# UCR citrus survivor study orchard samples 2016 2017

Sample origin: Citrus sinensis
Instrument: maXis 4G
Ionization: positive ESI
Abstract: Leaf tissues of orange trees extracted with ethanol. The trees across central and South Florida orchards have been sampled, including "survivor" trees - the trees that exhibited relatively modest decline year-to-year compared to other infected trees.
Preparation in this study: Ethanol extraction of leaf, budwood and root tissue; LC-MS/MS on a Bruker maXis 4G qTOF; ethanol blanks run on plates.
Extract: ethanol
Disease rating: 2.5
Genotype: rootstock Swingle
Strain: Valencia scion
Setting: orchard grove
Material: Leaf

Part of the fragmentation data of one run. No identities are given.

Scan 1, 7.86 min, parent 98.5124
87.006/88.0
96.008/100.0

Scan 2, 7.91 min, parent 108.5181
87.005/46.5
90.945/33.7
94.011/33.7
96.009/100.0

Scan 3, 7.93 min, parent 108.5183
87.003/47.4
88.004/35.1
90.949/47.4
94.866/59.7
96.009/47.4
105.018/100.0

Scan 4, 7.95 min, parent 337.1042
98.984/16.2
216.921/4.9
230.872/5.5
252.872/4.4
314.961/5.3
318.076/5.5
320.159/5.3
320.301/4.4
330.920/4.9
337.106/100.0

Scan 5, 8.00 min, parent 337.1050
173.842/10.1
211.110/7.9
280.073/9.0
280.099/7.7
308.094/19.7
314.955/7.7
316.103/8.8
319.041/9.3
335.134/7.4
337.104/100.0

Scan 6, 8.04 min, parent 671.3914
81.031/3.4
125.059/5.0
243.173/7.1
244.179/3.1
327.158/6.7
345.241/31.7
346.243/7.5
349.142/100.0
350.144/11.8

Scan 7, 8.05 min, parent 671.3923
125.058/8.9
243.173/7.3
244.175/7.8
345.239/65.1
346.245/32.9
347.249/5.5
349.142/100.0
350.143/20.7
351.163/3.4
671.392/3.1

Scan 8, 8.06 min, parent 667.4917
81.032/12.6
125.057/12.2
243.169/24.7
244.170/5.7
261.183/6.8
337.115/4.6
338.108/3.0
345.240/100.0
346.243/20.5
349.139/29.8

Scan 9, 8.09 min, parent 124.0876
123.072/3.6
123.090/4.2
123.963/3.2
124.020/5.7
124.036/10.1
124.086/100.0

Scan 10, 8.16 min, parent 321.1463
84.940/47.7
98.984/61.4
139.106/72.7
148.895/79.5
220.121/52.3
223.189/65.9
235.078/100.0
267.072/59.1
273.956/61.4
281.084/86.4

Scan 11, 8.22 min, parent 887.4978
285.162/12.3
313.273/16.5
337.070/7.8
469.201/8.6
524.403/9.3
541.424/10.1
631.258/20.4
659.372/10.1
725.449/9.1
887.498/100.0

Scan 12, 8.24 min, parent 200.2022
84.077/13.8
109.094/8.5
114.971/12.4
158.957/9.1
160.886/8.5
176.969/26.8
177.976/12.9
178.120/12.1
198.061/9.1
200.199/100.0

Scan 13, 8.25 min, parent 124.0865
84.962/8.6
124.087/100.0

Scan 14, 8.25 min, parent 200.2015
82.026/9.3
114.971/7.0
133.979/8.9
133.995/14.7
135.944/18.9
167.028/7.7
176.009/8.5
200.203/100.0

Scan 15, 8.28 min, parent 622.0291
198.946/8.1
247.933/12.1
321.150/24.4
322.159/15.4
329.964/12.8
463.305/11.0
477.989/8.1
540.009/8.1
565.138/8.3
622.031/100.0

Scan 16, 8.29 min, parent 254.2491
83.085/7.7
100.074/7.7
137.112/7.7
139.151/10.1
168.988/9.4
170.155/10.8
195.144/9.8
219.191/7.7
237.249/8.1
254.250/100.0

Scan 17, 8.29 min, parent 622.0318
228.908/10.9
290.889/8.2
321.150/66.1
322.124/9.7
377.387/8.7
401.815/7.7
540.006/12.8
558.044/10.7
619.439/13.6
622.028/100.0

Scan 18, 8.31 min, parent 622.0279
225.884/4.5
290.929/9.0
321.143/11.3
331.950/8.4
393.965/7.2
490.993/4.5
565.401/4.2
619.440/12.2
620.436/4.8
622.027/100.0

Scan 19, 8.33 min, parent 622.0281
204.976/8.5
269.180/6.8
477.232/6.2
477.988/7.4
540.006/9.9
557.927/6.4
558.006/11.9
585.322/6.4
619.438/8.7
622.031/100.0

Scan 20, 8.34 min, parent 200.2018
98.985/4.5
107.947/5.5
132.965/4.1
146.959/4.5
157.986/5.1
158.007/4.9
176.979/12.4
177.989/8.5
197.063/4.3
200.198/100.0

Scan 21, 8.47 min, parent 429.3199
194.113/7.0
228.049/5.8
239.081/5.8
371.090/5.8
393.458/5.4
394.089/4.8
427.133/5.6
427.298/7.0
427.491/6.4
429.316/100.0

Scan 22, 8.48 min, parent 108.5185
87.004/100.0
94.012/24.0
96.009/22.1
106.014/26.9

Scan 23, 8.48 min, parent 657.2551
441.195/13.7
442.187/14.8
453.155/14.6
467.169/14.9
469.182/16.7
597.237/100.0
598.232/34.5
599.237/24.5
629.267/14.9
657.256/75.8

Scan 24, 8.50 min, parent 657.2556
468.179/7.5
469.181/7.3
481.150/8.5
482.153/10.0
569.245/12.8
570.245/16.9
597.235/53.9
598.240/27.3
599.244/8.9
657.257/100.0

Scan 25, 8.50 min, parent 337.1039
89.063/7.1
174.899/7.1
229.074/7.1
315.177/7.1
319.265/9.0
319.298/6.5
321.845/8.7
323.077/7.4
335.336/12.5
337.105/100.0

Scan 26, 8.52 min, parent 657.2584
441.217/13.5
442.197/12.4
453.156/13.1
481.141/13.8
569.245/25.2
597.241/51.4
598.233/33.3
599.235/31.6
654.297/13.8
657.258/100.0

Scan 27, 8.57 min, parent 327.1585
101.071/12.3
200.104/13.5
217.049/23.8
243.889/13.9
271.104/29.4
274.940/13.1
285.113/16.7
286.110/13.1
323.940/15.1
327.158/100.0

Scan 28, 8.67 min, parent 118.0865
116.965/6.1
117.958/20.5
118.086/100.0

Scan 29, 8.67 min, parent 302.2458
85.064/63.6
137.097/45.4
149.134/50.0
176.038/50.0
191.000/43.2
230.141/77.2
233.033/45.4
259.098/52.2
280.915/47.7
297.755/100.0

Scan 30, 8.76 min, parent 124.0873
92.946/6.4
102.972/4.9
115.962/7.9
124.086/100.0

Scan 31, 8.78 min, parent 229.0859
147.041/4.9
152.059/3.6
159.042/10.9
175.039/16.7
183.078/4.8
185.061/6.5
187.044/8.1
201.089/3.3
213.054/9.2
229.088/100.0

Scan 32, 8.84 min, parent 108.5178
85.010/11.0
86.008/13.5
87.004/100.0
96.011/62.8
97.026/10.2
97.890/9.4
98.013/31.4
99.011/11.4
104.017/11.0
104.997/12.7

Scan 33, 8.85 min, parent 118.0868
94.930/3.6
118.087/100.0

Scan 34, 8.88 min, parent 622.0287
147.106/7.5
335.253/7.1
351.965/7.5
375.955/7.5
377.137/6.7
442.522/7.5
475.973/7.3
540.000/13.0
573.004/7.9
622.030/100.0

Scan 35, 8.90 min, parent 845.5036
110.064/9.9
435.197/11.5
535.282/12.0
536.288/11.0
759.431/50.6
760.433/24.5
761.425/20.9
828.476/10.2
843.488/15.7
845.501/100.0

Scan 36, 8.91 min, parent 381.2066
161.132/10.5
174.992/17.7
195.085/13.1
198.806/14.8
217.039/16.9
251.062/16.5
313.150/18.1
353.212/14.3
354.212/11.4
381.204/100.0

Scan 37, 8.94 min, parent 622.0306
316.096/6.4
364.016/6.2
475.983/7.4
504.764/7.0
539.891/6.4
540.005/16.3
614.989/6.0
619.433/11.3
620.434/7.8
622.026/100.0

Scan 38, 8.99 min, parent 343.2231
105.038/10.4
193.089/8.1
220.068/8.1
326.198/9.6
334.161/8.1
336.194/8.4
340.687/12.5
341.231/11.3
341.263/19.7
343.228/100.0

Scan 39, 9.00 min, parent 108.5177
87.004/100.0
98.009/39.4
99.018/26.6

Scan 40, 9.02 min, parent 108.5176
77.040/18.8
87.005/26.7
95.029/24.8
96.009/100.0
96.896/10.9
98.012/23.8

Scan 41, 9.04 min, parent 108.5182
77.000/8.6
87.003/10.9
98.513/100.0
100.276/7.1
108.520/11.1

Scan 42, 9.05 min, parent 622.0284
133.083/8.4
193.130/7.9
288.997/9.6
329.956/17.7
368.169/8.6
491.982/6.6
508.802/7.4
518.953/7.4
540.000/14.7
622.031/100.0

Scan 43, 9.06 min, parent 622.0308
169.953/8.8
176.994/8.8
179.111/10.0
204.975/8.3
268.927/9.7
457.769/8.5
459.707/8.3
540.020/8.8
619.216/12.0
622.030/100.0

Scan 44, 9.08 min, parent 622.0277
127.059/5.7
475.991/9.1
504.847/5.9
521.414/6.4
528.902/6.2
540.007/10.2
545.409/8.0
559.430/7.1
620.480/6.4
622.032/100.0

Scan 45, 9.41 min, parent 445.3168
85.103/3.8
111.047/10.1
129.057/4.2
137.081/4.7
183.170/4.1
241.218/100.0
242.220/16.6
339.205/6.0
427.302/13.7
442.902/6.6

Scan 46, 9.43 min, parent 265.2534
83.086/12.1
97.101/21.7
123.121/14.1
163.109/13.1
171.167/18.7
224.877/17.2
247.181/15.1
247.238/17.2
261.937/11.6
265.255/100.0

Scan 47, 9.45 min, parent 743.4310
161.094/2.3
261.234/2.7
335.262/2.7
465.216/5.4
519.284/6.1
520.294/2.6
541.389/2.7
543.399/3.5
561.407/3.0
743.432/100.0

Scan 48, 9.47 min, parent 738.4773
207.139/33.3
281.171/42.3
282.185/22.9
335.257/89.2
336.269/32.2
465.210/23.2
541.383/100.0
542.387/55.4
559.391/86.5
560.397/15.7

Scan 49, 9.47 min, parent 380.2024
91.038/13.1
241.113/11.0
257.082/58.8
269.091/12.2
281.108/28.2
299.117/52.6
303.075/11.4
315.853/11.0
334.061/13.1
380.203/100.0

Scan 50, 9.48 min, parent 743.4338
174.031/3.7
208.147/3.7
310.987/3.6
338.907/3.1
519.301/6.5
520.310/4.7
561.407/5.7
568.897/3.2
641.535/3.5
743.434/100.0

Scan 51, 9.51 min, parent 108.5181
77.995/34.3
87.005/100.0
96.011/91.4
98.010/48.6
106.013/80.0

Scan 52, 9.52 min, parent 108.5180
87.004/23.3
96.005/22.9
97.515/10.8
98.015/8.1
98.513/100.0
99.504/9.4

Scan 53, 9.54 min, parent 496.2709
85.103/16.4
121.093/13.9
201.008/14.4
215.034/16.9
313.143/15.4
414.226/16.4
438.139/15.4
487.258/100.0
487.771/24.4
488.281/16.4

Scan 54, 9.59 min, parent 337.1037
139.033/7.5
162.908/6.6
189.007/10.9
191.007/7.2
199.026/6.9
237.047/13.8
282.945/9.5
315.035/11.2
335.139/7.8
337.107/100.0

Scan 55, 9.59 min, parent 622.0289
203.069/13.8
313.133/10.9
337.106/27.9
338.106/12.4
351.240/12.1
393.958/11.2
523.412/11.5
539.992/13.2
569.823/10.9
622.029/100.0

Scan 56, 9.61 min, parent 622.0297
109.065/8.3
147.105/8.3
155.074/10.4
287.950/8.5
291.941/9.2
337.108/10.2
540.005/12.8
619.298/9.2
620.441/8.7
622.034/100.0

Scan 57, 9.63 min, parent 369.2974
161.988/7.5
196.014/6.4
209.848/7.5
229.092/6.1
231.848/10.6
293.160/6.4
303.063/7.8
337.886/8.3
355.321/6.1
369.300/100.0

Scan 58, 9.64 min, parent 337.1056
97.100/6.3
133.083/9.0
201.011/5.5
211.094/5.7
267.055/5.7
277.221/6.8
310.072/8.7
313.899/9.0
335.183/5.7
337.101/100.0

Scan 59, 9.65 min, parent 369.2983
83.021/4.1
148.070/4.3
158.017/3.4
182.905/4.5
281.005/2.7
291.693/4.8
326.060/4.8
335.034/7.5
369.297/100.0

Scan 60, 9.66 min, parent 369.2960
81.070/7.9
161.043/7.6
165.097/12.4
246.102/12.4
250.926/13.5
281.874/9.3
312.158/7.6
361.949/6.5
367.669/8.3
369.301/100.0

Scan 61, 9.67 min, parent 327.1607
233.904/28.0
239.067/38.4
241.047/26.4
255.064/40.0
261.901/59.2
271.097/61.6
280.142/28.0
297.107/40.8
306.159/31.2
325.275/100.0

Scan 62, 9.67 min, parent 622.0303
184.077/12.6
219.007/10.3
248.913/12.3
290.924/11.3
333.368/9.3
457.983/11.3
537.856/10.3
540.006/11.3
540.455/12.0
622.026/100.0

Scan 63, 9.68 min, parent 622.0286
125.987/10.3
203.985/7.7
246.145/5.9
289.949/5.9
393.975/12.0
450.003/6.9
477.991/7.1
558.011/7.3
562.628/6.3
622.026/100.0

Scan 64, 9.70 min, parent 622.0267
208.966/6.1
226.981/5.6
229.961/6.1
269.936/8.2
366.128/7.0
416.161/6.8
494.000/6.8
539.996/11.0
579.800/7.0
622.033/100.0

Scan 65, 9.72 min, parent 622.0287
117.088/7.1
211.146/7.9
283.064/9.1
337.163/9.4
351.961/11.1
430.861/7.6
475.986/8.6
511.689/8.4
539.999/11.3
622.035/100.0

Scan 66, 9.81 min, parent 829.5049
159.120/4.4
235.151/5.3
335.258/8.1
519.293/5.7
530.399/5.0
610.460/4.3
628.468/6.9
825.972/10.2
827.991/4.2
829.508/100.0

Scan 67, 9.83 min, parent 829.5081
96.091/6.2
313.276/9.0
333.210/6.7
335.259/13.1
507.413/8.1
516.367/9.2
519.297/9.7
530.385/5.9
827.993/6.2
829.508/100.0

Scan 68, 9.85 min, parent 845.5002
183.064/7.8
207.139/11.1
315.111/8.7
504.247/10.0
578.297/20.9
591.313/8.5
629.494/7.2
759.426/30.0
760.451/10.9
845.505/100.0

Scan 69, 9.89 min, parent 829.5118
269.179/4.1
335.257/5.1
507.388/5.8
508.410/6.8
519.296/6.5
530.386/5.3
552.287/5.3
591.294/4.1
785.198/4.3
829.508/100.0

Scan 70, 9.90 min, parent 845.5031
121.069/14.1
242.073/13.4
338.118/12.2
499.573/13.4
560.783/11.5
717.416/28.2
759.426/11.5
807.987/18.3
843.562/13.4
845.505/100.0

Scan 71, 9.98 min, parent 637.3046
316.961/5.9
337.023/14.7
393.092/15.5
394.107/5.4
469.128/8.1
525.164/13.7
525.189/17.9
581.242/50.7
582.236/16.6
637.307/100.0

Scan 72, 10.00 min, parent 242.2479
81.070/12.1
95.090/8.7
115.112/18.9
129.131/10.2
169.112/10.2
189.053/11.7
210.230/9.2
220.908/17.0
225.084/17.0
242.246/100.0

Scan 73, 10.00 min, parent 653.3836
337.025/21.0
393.087/9.4
413.173/13.1
581.243/32.1
582.248/11.1
633.266/6.3
637.310/95.9
638.314/15.9
651.288/12.3
653.385/100.0

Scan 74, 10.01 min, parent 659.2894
120.087/5.1
280.800/4.6
296.952/5.1
338.026/4.9
405.279/4.8
424.876/4.8
586.985/4.8
638.303/6.1
639.310/24.0
659.286/100.0

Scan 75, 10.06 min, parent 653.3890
227.092/2.1
241.217/5.7
267.119/1.5
409.254/4.6
413.126/1.7
413.179/14.1
414.181/3.0
449.285/1.2
453.205/1.4
653.388/100.0

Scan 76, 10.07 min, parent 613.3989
109.101/18.0
185.048/14.1
225.279/16.0
227.124/18.0
241.219/81.1
301.205/18.0
465.181/18.0
532.722/16.5
550.415/16.5
613.394/100.0

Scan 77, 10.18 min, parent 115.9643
74.938/18.2
115.963/100.0

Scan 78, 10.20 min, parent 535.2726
285.016/6.2
405.208/5.6
431.103/5.3
433.194/5.8
434.205/9.3
435.248/7.0
447.214/18.5
462.185/5.3
506.233/6.5
535.273/100.0

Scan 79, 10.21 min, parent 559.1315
223.068/8.6
225.047/11.3
299.055/8.1
299.074/6.6
301.060/12.7
302.061/6.9
355.069/7.1
372.118/7.2
373.095/9.2
559.131/100.0

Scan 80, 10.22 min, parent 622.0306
80.952/6.3
226.976/8.6
240.148/7.9
247.934/6.3
269.948/7.0
292.936/8.4
371.986/7.7
540.014/12.1
572.799/8.2
622.030/100.0

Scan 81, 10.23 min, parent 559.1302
223.064/11.1
224.068/4.9
225.044/6.9
226.045/6.5
301.057/8.2
355.071/5.2
357.065/5.1
373.104/18.4
374.092/5.4
559.131/100.0

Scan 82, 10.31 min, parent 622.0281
247.937/7.0
268.927/9.8
348.980/7.2
423.671/6.7
432.087/7.4
497.993/6.7
530.612/6.7
574.327/7.7
620.145/15.8
622.029/100.0

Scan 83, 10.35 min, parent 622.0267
128.952/6.0
128.999/6.2
178.053/6.0
204.974/9.2
291.938/6.0
393.971/7.7
455.984/8.3
540.015/7.5
563.259/9.9
622.028/100.0

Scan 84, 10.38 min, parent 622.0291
147.121/9.4
155.031/9.1
257.110/9.4
383.233/10.0
540.010/16.9
550.122/10.6
558.021/8.5
566.208/9.1
620.495/12.4
622.028/100.0

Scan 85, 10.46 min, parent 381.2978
201.162/8.8
253.074/9.4
257.077/8.5
270.110/5.8
313.137/12.8
326.804/7.0
355.797/8.2
360.250/6.1
379.239/9.4
381.296/100.0

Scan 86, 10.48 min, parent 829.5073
335.257/9.1
465.204/8.5
507.403/9.1
519.293/23.8
743.433/100.0
744.438/50.3
745.443/14.9
811.507/12.2
825.972/7.4
829.504/88.2

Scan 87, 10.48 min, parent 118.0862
76.933/13.5
118.086/100.0

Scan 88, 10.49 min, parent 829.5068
247.131/6.6
336.259/6.7
465.212/6.5
507.405/16.2
519.293/13.7
563.398/5.3
743.435/100.0
744.434/28.6
811.491/6.5
829.509/80.9

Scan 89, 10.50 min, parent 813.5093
161.135/2.7
259.211/2.6
317.207/2.8
333.242/2.9
336.262/3.5
519.294/13.7
536.299/2.7
612.470/6.5
613.475/5.6
813.514/100.0

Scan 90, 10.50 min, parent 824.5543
149.131/22.2
333.242/29.1
335.257/64.8
519.291/25.9
529.385/22.4
530.393/25.0
611.469/36.7
743.436/100.0
744.438/38.1
824.547/26.9

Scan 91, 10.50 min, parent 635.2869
447.219/16.1
474.209/11.8
475.227/14.2
547.272/19.3
575.281/23.2
576.240/16.9
576.282/31.5
633.386/12.2
633.744/11.8
635.295/100.0

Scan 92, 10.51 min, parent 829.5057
335.262/10.8
465.205/7.8
519.293/20.5
612.462/7.6
731.446/7.2
743.435/91.1
744.437/34.2
745.437/17.0
811.507/19.8
829.511/100.0

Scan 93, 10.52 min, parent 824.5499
149.097/29.6
259.206/43.5
335.259/57.1
336.265/35.0
519.291/32.3
529.388/31.0
611.461/58.2
612.470/37.7
743.442/100.0
744.456/43.5

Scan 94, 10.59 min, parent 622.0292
81.072/11.8
252.921/9.6
253.161/8.4
536.836/8.4
539.216/8.7
540.018/25.1
558.023/11.8
561.216/14.6
577.719/9.9
622.028/100.0

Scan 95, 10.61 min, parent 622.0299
81.032/7.8
140.077/6.9
289.937/7.3
393.959/7.3
477.989/7.1
540.004/9.1
578.716/7.6
582.636/7.6
589.333/9.3
622.031/100.0

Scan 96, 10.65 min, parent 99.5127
97.009/34.4
99.512/100.0

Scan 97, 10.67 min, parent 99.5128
74.941/22.7
88.005/42.2
97.009/100.0
98.008/12.5

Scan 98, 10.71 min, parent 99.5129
88.003/100.0
90.505/31.1
91.506/18.9
97.007/68.8
97.515/28.3
99.514/29.2

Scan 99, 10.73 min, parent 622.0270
163.966/9.2
227.929/7.7
243.951/8.0
267.953/10.3
290.007/8.3
413.975/12.9
457.993/7.7
540.012/14.6
562.231/9.5
622.029/100.0

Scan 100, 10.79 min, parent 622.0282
149.129/11.4
167.999/10.0
178.877/10.3
206.975/14.0
247.931/14.4
381.419/12.9
461.184/12.9
475.997/11.1
487.871/10.3
622.030/100.0
